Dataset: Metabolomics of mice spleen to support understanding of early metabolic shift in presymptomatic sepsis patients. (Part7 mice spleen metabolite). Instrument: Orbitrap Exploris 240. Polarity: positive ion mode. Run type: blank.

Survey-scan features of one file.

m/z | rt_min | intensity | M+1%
211.144 | 6.42 | 1.1e5 | -
246.206 | 6.42 | 5.4e4 | -
148.973 | 6.42 | 4.4e4 | -
298.186 | 6.42 | 4.4e4 | -
448.275 | 6.42 | 4.1e4 | -
167.070 | 6.42 | 3.0e4 | -
85.101 | 6.42 | 2.7e4 | -
358.222 | 6.43 | 1.8e5 | -
173.081 | 6.43 | 1.7e5 | -
190.107 | 6.43 | 6.1e4 | -
385.207 | 6.43 | 5.9e4 | -
210.112 | 6.43 | 2.8e4 | -
374.238 | 6.44 | 1.9e5 | -
279.134 | 6.44 | 1.5e5 | -
129.055 | 6.44 | 8.4e4 | -
207.099 | 6.44 | 5.5e4 | -
145.086 | 6.44 | 4.8e4 | -
185.080 | 6.44 | 3.6e4 | -
192.123 | 6.44 | 2.5e4 | -
512.300 | 6.46 | 4.0e5 | 93
202.180 | 6.46 | 3.7e5 | -
767.946 | 6.46 | 1.9e5 | 90
81.070 | 6.46 | 1.6e5 | -
462.291 | 6.46 | 1.1e5 | -
188.128 | 6.46 | 8.9e4 | -
292.176 | 6.46 | 6.8e4 | -
122.060 | 6.46 | 5.0e4 | -
117.102 | 6.46 | 3.2e4 | -
156.102 | 6.47 | 2.5e5 | -
298.097 | 6.47 | 1.1e5 | -
174.112 | 6.47 | 9.0e4 | -
270.191 | 6.47 | 7.5e4 | -
196.095 | 6.47 | 4.7e4 | -
513.809 | 6.47 | 3.6e4 | -
135.080 | 6.47 | 3.1e4 | -
105.070 | 6.47 | 2.7e4 | -
583.377 | 6.48 | 4.3e5 | 74
460.239 | 6.48 | 2.5e5 | -
389.588 | 6.48 | 2.3e5 | 40
222.149 | 6.48 | 1.2e5 | -
